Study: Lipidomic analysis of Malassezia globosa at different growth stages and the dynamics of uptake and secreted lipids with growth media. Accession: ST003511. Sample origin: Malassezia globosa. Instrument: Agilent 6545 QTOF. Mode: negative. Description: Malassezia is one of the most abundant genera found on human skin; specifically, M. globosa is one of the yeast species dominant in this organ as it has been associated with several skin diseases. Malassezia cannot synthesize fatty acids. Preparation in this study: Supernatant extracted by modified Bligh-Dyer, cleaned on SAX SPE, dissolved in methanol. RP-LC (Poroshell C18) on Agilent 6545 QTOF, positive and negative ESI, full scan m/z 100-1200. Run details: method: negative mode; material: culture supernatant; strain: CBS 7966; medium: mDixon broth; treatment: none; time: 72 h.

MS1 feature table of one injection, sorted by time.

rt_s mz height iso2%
946 1154.266 2.3e3 -
946 1153.266 1.8e3 -
946 247.062 1.2e3 -
946 246.025 9.2e2 -
947 170.833 1.5e3 -
947 503.322 1.1e3 -
948 219.029 1.7e3 -
948 462.315 1.6e3 -
948 192.014 1.1e3 -
949 109.041 9.4e2 -
950 247.025 1.5e3 -
950 160.009 9.4e2 -
950 202.998 9.6e2 -
951 175.021 2.1e3 -
951 219.011 9.8e2 -
951 657.394 2.1e3 -
951 128.999 1.4e3 -
952 533.316 1.1e3 -
952 177.017 1.4e3 -
952 284.269 1.3e3 -
952 177.001 1.2e3 -
952 658.397 1.2e3 -
954 145.049 1.1e3 -
954 247.061 1.6e3 -
954 123.902 1.3e3 -
954 1107.275 1.1e3 82
954 557.369 1.2e3 -
955 206.014 1.9e3 -
955 134.894 1.3e3 -
955 160.013 9.3e2 -
956 185.009 9.0e2 -
958 233.029 1.0e3 -
958 529.322 1.4e3 -
959 461.331 9.7e2 -
960 337.206 1.1e3 -
960 109.041 9.5e2 -
960 176.006 9.6e2 -
961 128.002 1.5e3 -
962 983.995 9.6e2 -
962 247.024 1.4e3 -
962 501.308 1.0e3 -
963 128.998 2.2e3 -
964 248.025 1.5e3 -
964 246.026 1.4e3 -
964 175.873 1.1e3 -
965 207.010 1.4e3 -
965 161.004 1.3e3 -
965 134.894 1.1e3 -
966 513.329 1.7e3 -
966 202.998 8.9e2 -
966 163.004 9.9e2 -
966 609.559 9.4e2 -
966 560.330 9.2e2 -
967 262.038 9.7e2 -
968 162.007 9.6e2 -
968 186.007 2.2e3 -
968 501.324 9.1e2 -
968 234.026 1.5e3 -
968 201.056 1.2e3 -
969 429.285 1.0e3 -
969 337.207 1.3e3 -
969 139.006 1.5e3 -
970 104.021 1.2e3 -
970 118.996 1.0e3 -
970 231.012 1.0e3 -
970 245.029 9.4e2 -
972 247.061 1.2e3 -
972 274.021 9.4e2 -
972 160.009 1.1e3 -
972 109.041 1.1e3 -
972 639.537 9.3e2 -
973 218.053 9.1e2 -
973 206.014 1.5e3 -
974 102.005 9.3e2 -
974 139.007 1.6e3 -
975 193.011 1.3e3 -
975 248.971 1.7e3 -
975 116.928 1.6e3 -
975 161.005 1.3e3 -
976 230.015 1.5e3 -
977 176.005 9.4e2 -
977 218.014 9.7e2 -
978 160.009 1.3e3 -
978 219.010 1.1e3 -
978 200.059 1.1e3 -
978 490.317 9.5e2 -
979 501.307 9.2e2 -
979 416.326 8.9e2 -
980 474.313 9.8e2 -
980 192.015 1.3e3 -
980 246.066 1.5e3 -
980 207.009 9.8e2 -
981 246.063 1.1e3 -
982 221.025 1.0e3 -
982 218.928 2.1e3 -
982 339.329 9.3e2 -
982 176.019 9.8e2 -
984 190.019 1.9e3 -
984 112.007 1.5e3 -
984 231.013 1.1e3 -
984 502.326 9.1e2 -
986 175.874 9.6e2 -
986 235.023 1.4e3 -
987 461.330 1.0e3 -
987 517.322 1.7e3 -
988 158.026 9.4e2 -
988 246.026 1.4e3 -
989 220.027 1.1e3 -
989 221.023 9.5e2 -
989 116.928 1.5e3 -
989 501.307 1.1e3 -
989 452.296 8.9e2 -
990 471.383 1.6e3 -
990 340.204 9.9e2 -
990 462.313 1.2e3 -
990 1027.868 9.6e2 -
991 113.003 1.9e3 -
991 729.618 1.9e3 -
991 443.351 1.4e3 -
991 159.022 9.5e2 -
991 326.190 1.2e3 -
991 565.381 9.1e2 -
991 185.011 1.1e3 -
991 165.041 1.1e3 -
991 230.014 1.0e3 -
992 255.234 1.1e3 -
992 1176.783 9.5e2 -
992 186.007 2.2e3 -
992 381.233 9.0e2 -
993 500.311 9.0e2 -
993 825.630 9.6e2 -
993 501.313 9.4e2 -
993 1028.870 9.0e2 -
993 418.326 9.3e2 -
994 146.012 2.1e3 -
994 501.307 1.1e3 -
994 490.316 1.1e3 -
994 730.621 1.0e3 -
995 461.329 1.3e3 -
995 156.014 1.6e3 -
995 217.035 1.0e3 -
996 429.284 9.3e2 -
996 192.014 9.8e2 -
997 202.999 1.1e3 -
997 175.874 1.3e3 -
997 189.022 9.6e2 -
998 501.325 9.6e2 -
998 657.515 2.2e3 -
998 728.506 1.3e3 -
999 159.021 1.0e3 -
999 136.863 1.0e3 -
999 726.504 1.7e3 -
999 255.234 1.2e3 -
999 176.005 9.5e2 -
1000 165.041 1.9e3 -
1000 193.012 1.0e3 -
1000 223.029 1.7e3 -
1000 429.285 9.7e2 -
1000 463.322 9.1e2 -
1001 313.079 1.6e3 -
1001 502.324 9.7e2 -
1001 1315.301 1.3e3 -
1001 233.030 9.1e2 -
1002 239.060 2.1e3 -
1002 104.001 1.4e3 -
1002 1317.299 1.1e3 -
1003 128.001 1.3e3 -
1004 142.924 1.2e3 -
1005 192.014 9.2e2 -
1005 118.996 1.2e3 -
1006 173.010 1.3e3 -
1006 177.001 1.3e3 -
1006 515.353 9.0e2 -
1006 461.330 9.5e2 -
1007 278.033 1.1e3 -
1007 218.052 1.0e3 -
1007 159.023 1.0e3 -
1007 504.323 1.0e3 -
1008 105.017 1.5e3 -
1008 216.016 1.1e3 -
1009 128.997 1.1e3 -
1009 134.895 1.1e3 -
1010 475.308 9.8e2 -
1010 218.031 1.8e3 -
1010 156.015 1.5e3 -
1010 125.900 1.1e3 -
1010 418.326 9.3e2 -
1010 458.319 9.0e2 -
1011 129.001 1.3e3 -
1011 1230.285 1.1e3 -
1011 247.026 1.1e3 -
1011 529.326 1.0e3 -
1011 491.318 9.9e2 -
1012 139.007 1.5e3 -
1012 501.314 9.9e2 -
1012 159.024 9.6e2 -
1012 1227.284 1.4e3 103
1013 182.988 1.2e3 -
1013 461.331 9.6e2 -
1014 119.026 1.1e3 -
